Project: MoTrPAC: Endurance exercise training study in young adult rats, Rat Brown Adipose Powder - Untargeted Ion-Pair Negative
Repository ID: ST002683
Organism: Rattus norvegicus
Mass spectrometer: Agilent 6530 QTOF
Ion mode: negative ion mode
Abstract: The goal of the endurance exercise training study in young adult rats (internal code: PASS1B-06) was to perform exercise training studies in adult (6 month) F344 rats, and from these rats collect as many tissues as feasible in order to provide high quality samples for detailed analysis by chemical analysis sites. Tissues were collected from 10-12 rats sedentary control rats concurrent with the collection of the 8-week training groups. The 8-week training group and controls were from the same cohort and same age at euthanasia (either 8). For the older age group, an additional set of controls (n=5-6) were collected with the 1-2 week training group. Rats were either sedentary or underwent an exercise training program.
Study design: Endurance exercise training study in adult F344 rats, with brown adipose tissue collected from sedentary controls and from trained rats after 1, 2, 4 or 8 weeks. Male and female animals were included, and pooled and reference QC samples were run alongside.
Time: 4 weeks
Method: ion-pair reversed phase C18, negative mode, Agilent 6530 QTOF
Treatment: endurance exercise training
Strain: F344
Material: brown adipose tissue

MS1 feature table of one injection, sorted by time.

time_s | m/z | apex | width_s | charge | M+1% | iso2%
928 | 1093.201 | 4.6e3 | 5 | 1 | 26 | -
928 | 741.809 | 4.4e3 | 4 | - | - | -
928 | 401.898 | 4.2e3 | 5 | - | - | -
928 | 656.831 | 3.7e3 | 6 | - | - | -
928 | 315.233 | 3.6e3 | 5 | - | - | -
928 | 826.785 | 3.2e3 | 5 | - | - | -
928 | 1152.161 | 2.9e3 | 9 | - | - | -
929 | 511.304 | 1.1e4 | 5 | - | - | -
929 | 655.472 | 1.0e4 | 4 | 1 | 57 | -
929 | 677.455 | 8.6e3 | 4 | - | - | -
929 | 283.242 | 6.5e3 | 6 | - | - | -
929 | 283.263 | 4.6e3 | 36 | - | - | -
929 | 494.214 | 3.9e3 | 5 | - | - | -
929 | 491.239 | 3.0e3 | 4 | - | - | -
929 | 497.187 | 3.0e3 | 4 | - | - | -
930 | 855.256 | 1.0e4 | 8 | 1 | 30 | -
930 | 413.292 | 9.4e3 | 5 | - | - | -
930 | 1120.668 | 8.4e3 | 6 | 1 | 58 | 26
930 | 949.542 | 5.3e3 | 4 | - | - | -
930 | 1179.630 | 3.8e3 | 7 | 1 | 78 | 25
930 | 1110.189 | 3.3e3 | 9 | - | - | -
930 | 875.526 | 2.4e3 | 4 | - | - | -
930 | 1100.602 | 2.3e3 | 8 | 1 | 50 | -
931 | 1094.652 | 1.1e4 | 6 | 1 | 55 | 23
931 | 766.302 | 6.8e3 | 6 | 1 | 40 | -
931 | 763.326 | 5.4e3 | 5 | 1 | 44 | -
931 | 439.276 | 4.5e3 | 6 | - | - | -
931 | 568.359 | 2.9e3 | 10 | - | - | -
932 | 241.217 | 1.1e4 | 6 | 1 | 15 | -
932 | 483.300 | 3.7e3 | 5 | - | - | -
932 | 640.347 | 2.8e3 | 4 | - | - | -
933 | 1058.593 | 4.6e3 | 6 | - | - | -
933 | 527.328 | 3.2e3 | 6 | - | - | -
933 | 518.287 | 2.9e3 | 5 | - | - | -
933 | 576.363 | 2.8e3 | 11 | 1 | 41 | -
933 | 499.280 | 2.7e3 | 6 | - | - | -
934 | 925.541 | 1.2e4 | 4 | 1 | 50 | 20
934 | 1024.208 | 1.2e4 | 9 | 1 | 34 | -
934 | 521.261 | 1.1e4 | 6 | 1 | 24 | -
934 | 1109.186 | 8.7e3 | 9 | - | - | -
934 | 606.239 | 4.8e3 | 8 | 1 | 31 | -
934 | 824.584 | 4.6e3 | 6 | 1 | 49 | 18
934 | 743.447 | 3.6e3 | 7 | 1 | 57 | -
935 | 470.214 | 8.4e3 | 6 | 1 | 31 | -
935 | 538.350 | 7.2e3 | 6 | - | - | -
935 | 798.566 | 6.9e3 | 5 | 1 | 61 | -
935 | 467.239 | 5.8e3 | 5 | 1 | 36 | -
935 | 485.145 | 5.4e3 | 6 | - | - | -
935 | 1194.164 | 5.1e3 | 5 | 1 | 44 | -
935 | 691.215 | 4.0e3 | 6 | 1 | 30 | -
935 | 782.570 | 3.7e3 | 4 | 1 | 66 | -
935 | 504.311 | 3.2e3 | 6 | - | - | -
935 | 482.170 | 2.7e3 | 4 | - | - | -
935 | 487.140 | 2.5e3 | 5 | - | - | -
935 | 776.194 | 2.5e3 | 6 | - | - | -
935 | 711.458 | 2.3e3 | 4 | - | - | -
936 | 466.294 | 8.9e3 | 5 | 1 | 30 | -
936 | 737.488 | 5.2e3 | 5 | 1 | 38 | -
936 | 812.254 | 4.3e3 | 11 | 1 | 40 | -
936 | 358.297 | 3.4e3 | 5 | - | - | -
936 | 625.335 | 3.0e3 | 5 | 1 | 59 | -
936 | 606.377 | 2.8e3 | 6 | - | - | -
936 | 838.268 | 2.6e3 | 9 | - | - | -
936 | 708.396 | 2.5e3 | 7 | - | - | -
937 | 631.258 | 1.1e4 | 5 | 1 | 59 | 23
937 | 716.237 | 7.5e3 | 5 | - | - | -
937 | 609.351 | 6.9e3 | 5 | 1 | 36 | -
937 | 801.215 | 5.9e3 | 5 | 1 | 70 | 27
937 | 594.343 | 4.9e3 | 6 | - | - | -
937 | 886.192 | 4.3e3 | 6 | - | - | -
937 | 971.172 | 3.4e3 | 5 | 1 | 95 | -
937 | 897.230 | 3.3e3 | 11 | 1 | 33 | -
937 | 520.314 | 2.6e3 | 8 | - | - | -
937 | 812.585 | 2.4e3 | 6 | - | - | -
938 | 475.246 | 7.2e3 | 5 | - | - | -
938 | 656.315 | 5.7e3 | 6 | 1 | 35 | -
938 | 560.225 | 2.9e3 | 5 | - | - | -
938 | 645.201 | 2.9e3 | 5 | - | - | -
938 | 681.258 | 2.6e3 | 6 | - | - | -
938 | 1056.150 | 2.4e3 | 5 | 1 | 102 | 40
938 | 1141.125 | 2.3e3 | 5 | 1 | 93 | -
939 | 547.278 | 8.1e3 | 6 | 1 | 32 | -
939 | 717.234 | 5.6e3 | 7 | 1 | 34 | -
939 | 596.281 | 5.6e3 | 6 | - | - | -
939 | 826.270 | 5.1e3 | 7 | 1 | 35 | -
939 | 911.247 | 4.4e3 | 7 | 1 | 45 | -
939 | 741.292 | 3.8e3 | 7 | - | - | -
939 | 996.223 | 3.3e3 | 7 | 1 | 45 | -
939 | 525.242 | 2.6e3 | 6 | - | - | -
939 | 1081.203 | 2.6e3 | 6 | - | - | -
940 | 883.678 | 1.2e4 | 5 | 1 | 64 | -
940 | 666.432 | 1.2e4 | 5 | 1 | 45 | 12
940 | 788.581 | 1.1e4 | 4 | 1 | 52 | 12
940 | 449.188 | 9.8e3 | 7 | 1 | 27 | -
940 | 461.144 | 9.8e3 | 7 | 1 | 27 | 49
940 | 774.565 | 6.1e3 | 6 | 1 | 59 | -
940 | 748.436 | 4.5e3 | 5 | 1 | 40 | -
940 | 531.192 | 4.1e3 | 5 | - | - | -
940 | 887.189 | 3.6e3 | 7 | 1 | 31 | -
940 | 965.681 | 3.3e3 | 4 | - | - | -
940 | 765.274 | 2.9e3 | 5 | - | - | -
940 | 458.170 | 2.6e3 | 8 | - | - | -
940 | 384.237 | 2.5e3 | 6 | - | - | -
940 | 800.581 | 2.4e3 | 6 | 1 | 74 | -
941 | 130.944 | 6.7e3 | 39 | - | - | -
941 | 680.298 | 6.0e3 | 6 | 1 | 46 | -
941 | 609.526 | 5.7e3 | 6 | 1 | 40 | -
941 | 528.216 | 4.2e3 | 7 | - | - | -
941 | 534.166 | 2.9e3 | 6 | - | - | -
941 | 132.923 | 2.7e3 | 26 | - | - | -
941 | 745.461 | 2.6e3 | 4 | - | - | -
942 | 416.284 | 5.4e3 | 5 | - | - | -
942 | 868.064 | 2.9e3 | 11 | - | - | -
942 | 953.040 | 2.5e3 | 9 | 1 | 26 | -
942 | 433.291 | 2.4e3 | 4 | - | - | -
943 | 826.787 | 1.2e4 | 21 | - | - | -
943 | 401.899 | 1.0e4 | 22 | - | - | -
943 | 996.742 | 8.7e3 | 17 | - | - | -
943 | 1166.697 | 6.3e3 | 7 | - | - | -
943 | 396.146 | 4.2e3 | 27 | 1 | 37 | -
943 | 490.302 | 3.0e3 | 7 | - | - | -
943 | 1038.018 | 2.8e3 | 8 | - | - | -
943 | 567.344 | 2.5e3 | 11 | - | - | -
944 | 631.471 | 1.0e4 | 4 | 1 | 36 | -
944 | 566.101 | 3.0e3 | 21 | - | - | -
944 | 626.349 | 3.0e3 | 5 | 1 | 46 | -
944 | 736.056 | 2.7e3 | 12 | - | - | -
944 | 511.160 | 2.4e3 | 5 | - | - | -
945 | 543.341 | 1.1e4 | 7 | 1 | 29 | 9
945 | 565.288 | 7.0e3 | 5 | 1 | 29 | -
945 | 805.440 | 7.0e3 | 5 | 1 | 48 | -
945 | 540.366 | 5.7e3 | 6 | 1 | 32 | -
945 | 681.487 | 5.1e3 | 4 | - | - | -
945 | 384.312 | 4.7e3 | 6 | 1 | 21 | -
945 | 650.265 | 4.0e3 | 5 | 1 | 44 | -
945 | 735.242 | 3.7e3 | 6 | 1 | 38 | -
945 | 802.598 | 3.2e3 | 5 | 1 | 59 | -
945 | 496.230 | 3.1e3 | 5 | 1 | 50 | -
945 | 387.287 | 2.9e3 | 6 | - | - | -
946 | 852.613 | 8.8e3 | 4 | 1 | 58 | -
946 | 706.312 | 3.9e3 | 5 | 1 | 35 | -
946 | 544.282 | 3.9e3 | 45 | - | - | -
946 | 409.266 | 2.4e3 | 6 | - | - | -
947 | 1095.217 | 1.1e4 | 8 | 1 | 31 | 14
947 | 1108.715 | 9.2e3 | 5 | 1 | 60 | 25
947 | 1180.195 | 8.8e3 | 8 | 1 | 35 | 13
947 | 667.355 | 5.8e3 | 7 | 1 | 44 | -
947 | 495.300 | 2.3e3 | 27 | - | - | -
948 | 664.384 | 7.2e3 | 5 | 1 | 27 | -
948 | 1193.692 | 5.3e3 | 5 | 1 | 67 | -
948 | 352.210 | 3.2e3 | 5 | 1 | 36 | -
948 | 349.236 | 3.1e3 | 7 | - | - | -
948 | 325.274 | 2.6e3 | 6 | - | - | -
948 | 790.594 | 2.5e3 | 5 | 1 | 55 | -
949 | 472.243 | 2.7e3 | 7 | - | - | -
950 | 613.336 | 4.6e3 | 6 | 1 | 34 | -
950 | 974.383 | 4.5e3 | 6 | 1 | 56 | 20
950 | 596.355 | 3.6e3 | 8 | 1 | 56 | -
950 | 1059.361 | 2.8e3 | 6 | 1 | 60 | -
951 | 602.348 | 1.1e4 | 5 | 1 | 32 | -
951 | 569.358 | 4.3e3 | 9 | - | - | -
952 | 1081.719 | 8.9e3 | 8 | - | - | -
952 | 610.373 | 8.5e3 | 7 | 1 | 52 | -
952 | 316.921 | 6.2e3 | 22 | - | - | -
952 | 877.500 | 2.9e3 | 5 | 1 | 48 | -
952 | 578.346 | 2.8e3 | 10 | 1 | 53 | -
952 | 481.124 | 2.5e3 | 25 | - | - | -
952 | 695.350 | 2.4e3 | 7 | 1 | 69 | -
953 | 911.764 | 1.0e4 | 20 | 1 | 9 | -
953 | 715.415 | 7.5e3 | 6 | 1 | 45 | -
953 | 755.445 | 2.9e3 | 6 | - | - | -
954 | 1054.349 | 5.7e3 | 5 | 1 | 50 | 29
954 | 231.943 | 5.4e3 | 23 | - | - | -
954 | 250.145 | 4.3e3 | 6 | - | - | -
954 | 978.417 | 3.4e3 | 6 | 1 | 47 | -
954 | 450.299 | 3.2e3 | 6 | - | - | -
954 | 821.450 | 2.7e3 | 4 | - | - | -
954 | 651.078 | 2.6e3 | 21 | - | - | -
954 | 712.440 | 2.4e3 | 7 | 1 | 31 | -
955 | 744.287 | 8.8e3 | 4 | - | - | -
955 | 829.265 | 6.9e3 | 4 | 1 | 30 | -
955 | 914.243 | 6.2e3 | 4 | - | - | -
955 | 999.220 | 4.6e3 | 4 | 1 | 29 | -
955 | 489.357 | 4.2e3 | 6 | 1 | 42 | -
955 | 141.017 | 3.9e3 | 20 | - | - | -
955 | 633.486 | 3.0e3 | 7 | - | - | -
955 | 1084.196 | 2.9e3 | 4 | - | - | -
955 | 611.506 | 2.5e3 | 4 | - | - | -
955 | 491.320 | 2.3e3 | 7 | - | - | -
956 | 905.197 | 9.7e3 | 4 | 1 | 31 | -
956 | 990.175 | 9.0e3 | 4 | - | - | -
956 | 486.380 | 7.1e3 | 7 | 1 | 35 | -
956 | 1075.152 | 6.2e3 | 4 | - | - | -
956 | 970.669 | 6.1e3 | 3 | - | - | -
956 | 571.354 | 2.9e3 | 5 | - | - | -
956 | 732.618 | 2.4e3 | 7 | 1 | 51 | -
957 | 983.608 | 5.3e3 | 4 | 1 | 56 | -
957 | 647.290 | 3.6e3 | 5 | - | - | -
957 | 644.317 | 3.5e3 | 5 | 1 | 37 | 26
957 | 1068.585 | 3.4e3 | 4 | - | - | -
958 | 828.613 | 1.0e4 | 6 | 1 | 46 | 13
958 | 543.306 | 8.4e3 | 6 | - | - | -
958 | 1173.627 | 6.6e3 | 5 | 1 | 63 | 23
958 | 835.550 | 5.7e3 | 5 | 1 | 37 | -
958 | 1075.713 | 4.4e3 | 5 | 1 | 73 | 24
958 | 513.277 | 2.4e3 | 4 | - | - | -
959 | 415.307 | 1.2e4 | 6 | 1 | 27 | -
959 | 437.268 | 7.1e3 | 7 | 1 | 39 | -
959 | 500.263 | 4.6e3 | 7 | 1 | 24 | -
959 | 746.385 | 4.3e3 | 5 | 1 | 35 | -
959 | 560.334 | 2.5e3 | 17 | - | - | -
959 | 610.407 | 2.5e3 | 5 | - | - | -
960 | 568.363 | 1.1e4 | 6 | 1 | 33 | -
960 | 1190.719 | 7.7e3 | 6 | 1 | 54 | 29
960 | 749.359 | 5.4e3 | 8 | 1 | 34 | -
960 | 1187.747 | 4.2e3 | 4 | 1 | 78 | 25
960 | 834.533 | 3.7e3 | 9 | - | - | -
961 | 143.991 | 4.7e3 | 21 | - | - | -
961 | 878.627 | 4.3e3 | 4 | - | - | -
961 | 523.328 | 2.5e3 | 6 | - | - | -
961 | 434.170 | 2.5e3 | 9 | - | - | -
961 | 611.527 | 2.3e3 | 4 | - | - | -
962 | 293.248 | 3.9e3 | 6 | - | - | -
962 | 848.548 | 2.9e3 | 14 | 1 | 55 | -
962 | 391.251 | 2.5e3 | 6 | - | - | -
963 | 506.325 | 7.9e3 | 6 | 1 | 32 | -
963 | 752.333 | 4.4e3 | 11 | 1 | 39 | -
963 | 414.359 | 3.0e3 | 7 | 1 | 27 | -
964 | 1056.819 | 8.5e3 | 6 | 1 | 51 | 23
964 | 945.577 | 4.5e3 | 6 | 1 | 66 | 24
964 | 253.681 | 2.9e3 | 6 | - | - | -
964 | 942.604 | 2.8e3 | 5 | 1 | 51 | -
965 | 811.678 | 6.6e3 | 5 | 1 | 59 | -
965 | 618.433 | 6.3e3 | 6 | 1 | 37 | -
965 | 425.188 | 5.6e3 | 8 | 1 | 28 | -
965 | 948.553 | 3.3e3 | 7 | 1 | 55 | -
965 | 504.217 | 2.8e3 | 6 | - | - | -
965 | 630.388 | 2.8e3 | 7 | 1 | 37 | 52
965 | 352.245 | 2.7e3 | 36 | - | - | -
965 | 501.244 | 2.3e3 | 5 | - | - | -
965 | 1138.819 | 2.3e3 | 5 | 1 | 64 | -
966 | 611.368 | 8.5e3 | 7 | - | - | -
966 | 437.145 | 7.9e3 | 8 | 1 | 23 | 45
966 | 549.344 | 4.8e3 | 6 | 1 | 39 | -
966 | 608.395 | 4.2e3 | 9 | 1 | 41 | 26
966 | 612.358 | 3.5e3 | 5 | - | - | -
966 | 126.988 | 2.6e3 | 15 | - | - | -
966 | 507.191 | 2.6e3 | 6 | - | - | -
968 | 1180.196 | 1.0e4 | 16 | - | - | -
969 | 559.472 | 1.1e4 | 4 | 1 | 38 | 8
970 | 854.629 | 8.7e3 | 5 | 1 | 64 | -
970 | 732.454 | 2.7e3 | 6 | 1 | 35 | -
971 | 413.268 | 1.2e4 | 6 | 1 | 29 | -
971 | 886.616 | 8.1e3 | 9 | 1 | 55 | 23
971 | 1096.222 | 5.1e3 | 13 | 1 | 38 | -
971 | 889.591 | 4.9e3 | 7 | 1 | 66 | -
971 | 613.524 | 4.6e3 | 5 | 1 | 38 | -
971 | 1181.198 | 4.0e3 | 13 | 1 | 45 | -
971 | 685.518 | 3.9e3 | 4 | - | - | -
971 | 720.479 | 2.9e3 | 5 | - | - | -
971 | 424.192 | 2.4e3 | 7 | - | - | -
972 | 670.464 | 1.2e4 | 6 | 1 | 48 | -
972 | 889.725 | 1.1e4 | 5 | 1 | 62 | 21
972 | 611.544 | 5.9e3 | 8 | 1 | 42 | -
972 | 530.232 | 4.8e3 | 7 | 1 | 26 | -
972 | 533.207 | 4.7e3 | 6 | 1 | 23 | -
972 | 717.505 | 4.6e3 | 5 | 1 | 47 | -
972 | 939.741 | 4.0e3 | 4 | 1 | 71 | -
972 | 279.523 | 3.5e3 | 5 | - | - | -
972 | 749.492 | 3.2e3 | 5 | 1 | 51 | -
972 | 752.468 | 3.2e3 | 6 | 1 | 57 | -
972 | 971.726 | 3.1e3 | 4 | 1 | 59 | -
972 | 527.258 | 3.0e3 | 7 | - | - | -
972 | 983.816 | 2.5e3 | 8 | 1 | 50 | -
973 | 463.160 | 1.2e4 | 7 | 1 | 25 | 39
973 | 451.204 | 1.1e4 | 7 | 1 | 26 | -
973 | 130.944 | 5.2e3 | 65 | 1 | 14 | -
973 | 771.481 | 3.2e3 | 7 | 1 | 53 | -
973 | 536.182 | 2.3e3 | 8 | - | - | -
973 | 535.411 | 2.3e3 | 7 | - | - | -
974 | 460.185 | 2.6e3 | 8 | - | - | -
976 | 597.396 | 2.3e3 | 6 | - | - | -
977 | 549.292 | 1.0e4 | 6 | 1 | 19 | -
977 | 634.270 | 7.0e3 | 5 | 1 | 24 | -
977 | 719.247 | 5.8e3 | 6 | 1 | 33 | -
977 | 804.225 | 4.6e3 | 7 | 1 | 38 | -
977 | 889.202 | 4.4e3 | 6 | 1 | 22 | -
978 | 578.349 | 5.9e3 | 6 | 1 | 36 | -
978 | 974.179 | 3.7e3 | 6 | - | - | -
978 | 1059.157 | 2.6e3 | 6 | 1 | 46 | -
979 | 373.296 | 5.0e3 | 5 | 1 | 41 | -
980 | 569.357 | 5.2e3 | 8 | 1 | 37 | -
980 | 418.299 | 2.8e3 | 5 | - | - | -
981 | 354.226 | 4.4e3 | 5 | - | - | -
981 | 351.251 | 4.3e3 | 5 | - | - | -
981 | 566.381 | 2.5e3 | 8 | 1 | 36 | -
982 | 996.742 | 1.1e4 | 76 | - | - | -
982 | 391.288 | 2.6e3 | 6 | - | - | -
983 | 494.324 | 3.7e3 | 15 | 1 | 45 | -
983 | 708.327 | 3.1e3 | 5 | - | - | -
983 | 566.101 | 2.5e3 | 67 | - | - | -
983 | 391.293 | 2.3e3 | 10 | - | - | -
984 | 1081.719 | 9.8e3 | 37 | - | - | -
984 | 445.369 | 8.9e3 | 6 | 1 | 32 | 10
984 | 492.319 | 3.8e3 | 12 | - | - | -
984 | 443.247 | 3.2e3 | 7 | 1 | 38 | -
985 | 604.367 | 3.9e3 | 6 | - | - | -
985 | 1122.996 | 3.2e3 | 38 | - | - | -
985 | 1038.019 | 3.0e3 | 40 | - | - | -
985 | 939.277 | 2.3e3 | 9 | - | - | -
986 | 389.308 | 9.6e3 | 45 | - | - | -
986 | 596.393 | 7.8e3 | 7 | 1 | 38 | 11
986 | 444.315 | 4.0e3 | 6 | 1 | 44 | -
986 | 684.345 | 4.0e3 | 8 | 1 | 33 | 16
986 | 467.287 | 3.3e3 | 8 | - | - | -
986 | 854.301 | 3.2e3 | 7 | 1 | 35 | -
986 | 615.536 | 3.0e3 | 4 | - | - | -
986 | 637.518 | 2.4e3 | 4 | - | - | -
986 | 474.245 | 2.3e3 | 7 | - | - | -
987 | 392.242 | 1.3e4 | 7 | 1 | 31 | -
987 | 357.280 | 6.5e3 | 8 | 1 | 26 | -
987 | 386.327 | 4.1e3 | 5 | - | - | -
988 | 861.503 | 3.2e3 | 5 | 1 | 77 | -
989 | 649.367 | 2.4e3 | 7 | 1 | 42 | -
990 | 352.248 | 2.8e3 | 18 | - | - | -
991 | 351.252 | 8.1e3 | 5 | - | - | -
991 | 354.226 | 6.9e3 | 5 | - | - | -
991 | 417.323 | 2.4e3 | 5 | - | - | -
992 | 390.311 | 3.3e3 | 44 | - | - | -
992 | 847.520 | 3.2e3 | 6 | - | - | -
994 | 980.434 | 7.6e3 | 6 | 1 | 65 | 24
994 | 445.368 | 4.5e3 | 6 | - | - | -
994 | 748.486 | 3.2e3 | 10 | 1 | 46 | -
994 | 772.514 | 2.5e3 | 18 | 1 | 55 | -
994 | 446.372 | 2.4e3 | 5 | - | - | -
995 | 851.540 | 1.1e4 | 30 | 1 | 36 | -
996 | 848.561 | 2.9e3 | 12 | - | - | -
996 | 572.312 | 2.7e3 | 10 | 1 | 48 | -
997 | 571.372 | 4.2e3 | 8 | 1 | 39 | -
998 | 380.242 | 2.8e3 | 7 | - | - | -
998 | 1006.450 | 2.8e3 | 7 | 1 | 63 | -
999 | 377.267 | 2.4e3 | 8 | - | - | -
1000 | 407.295 | 2.4e3 | 6 | - | - | -
1001 | 494.328 | 2.5e3 | 17 | - | - | -
1003 | 544.280 | 5.9e3 | 29 | - | - | -
1007 | 848.544 | 2.9e3 | 19 | - | - | -
1007 | 415.323 | 2.8e3 | 5 | - | - | -
1008 | 333.280 | 1.1e4 | 10 | 1 | 29 | -
1009 | 721.315 | 8.7e3 | 6 | 1 | 38 | 8
1009 | 891.270 | 4.7e3 | 7 | 1 | 45 | -
1010 | 806.292 | 6.7e3 | 6 | 1 | 43 | -
1010 | 368.242 | 5.7e3 | 7 | - | - | -
1010 | 976.248 | 4.0e3 | 6 | 1 | 44 | -
1010 | 1061.223 | 3.6e3 | 6 | 1 | 29 | -
1010 | 633.362 | 2.8e3 | 5 | - | - | -
1010 | 1146.201 | 2.5e3 | 6 | 1 | 51 | -
1011 | 580.382 | 6.8e3 | 11 | 1 | 40 | -
1011 | 365.267 | 4.4e3 | 8 | - | - | -
1011 | 848.524 | 3.5e3 | 21 | - | - | -
1011 | 602.364 | 3.5e3 | 10 | 1 | 33 | -
1012 | 369.301 | 2.3e3 | 7 | - | - | -
1014 | 484.277 | 3.3e3 | 10 | 1 | 46 | -
1014 | 313.169 | 2.7e3 | 70 | - | - | -
1014 | 792.521 | 2.6e3 | 24 | - | - | -
1015 | 640.371 | 1.2e4 | 7 | 1 | 46 | 13
1015 | 577.374 | 9.6e3 | 6 | 1 | 41 | -
1015 | 613.384 | 8.8e3 | 7 | - | - | -
1015 | 610.408 | 3.3e3 | 8 | 1 | 49 | -
1015 | 606.398 | 2.8e3 | 8 | 1 | 49 | -
1015 | 662.352 | 2.7e3 | 6 | 1 | 45 | -
1017 | 793.533 | 2.4e3 | 14 | - | - | -
1018 | 861.564 | 2.5e3 | 13 | - | - | -
1018 | 933.507 | 2.3e3 | 23 | - | - | -
1020 | 359.296 | 7.0e3 | 6 | 1 | 31 | -
1021 | 613.560 | 6.5e3 | 9 | - | - | -
1021 | 945.490 | 6.0e3 | 6 | 1 | 56 | 25
1021 | 1030.468 | 2.7e3 | 7 | - | - | -
1022 | 895.771 | 1.1e4 | 5 | 1 | 58 | 19
1022 | 674.496 | 9.9e3 | 7 | 1 | 51 | 20
1022 | 465.176 | 9.6e3 | 9 | 1 | 23 | 59
1022 | 463.289 | 7.9e3 | 7 | 1 | 30 | -
1022 | 1029.875 | 4.8e3 | 10 | 1 | 90 | 53
1022 | 983.817 | 4.7e3 | 8 | 1 | 61 | -
1022 | 756.503 | 3.9e3 | 6 | 1 | 51 | -
1022 | 977.773 | 3.2e3 | 5 | 1 | 65 | -
1022 | 529.274 | 3.1e3 | 8 | - | - | -
1022 | 538.197 | 2.5e3 | 7 | - | - | -
1022 | 383.189 | 2.4e3 | 6 | - | - | -
1023 | 453.220 | 8.5e3 | 8 | - | - | -
1023 | 532.248 | 5.5e3 | 7 | 1 | 22 | -
1023 | 535.222 | 4.7e3 | 8 | 1 | 26 | -
1023 | 753.526 | 4.1e3 | 5 | 1 | 60 | 22
1023 | 1067.835 | 3.0e3 | 9 | 1 | 54 | -
1025 | 614.563 | 3.0e3 | 11 | - | - | -
1026 | 564.345 | 3.4e3 | 5 | 1 | 46 | -
1027 | 572.312 | 4.5e3 | 8 | 1 | 48 | -
1027 | 697.536 | 2.4e3 | 6 | - | - | -
1028 | 1011.854 | 8.4e3 | 12 | 1 | 69 | 26
1028 | 780.557 | 3.6e3 | 9 | 1 | 51 | -
1028 | 1055.892 | 3.0e3 | 7 | 1 | 83 | 53
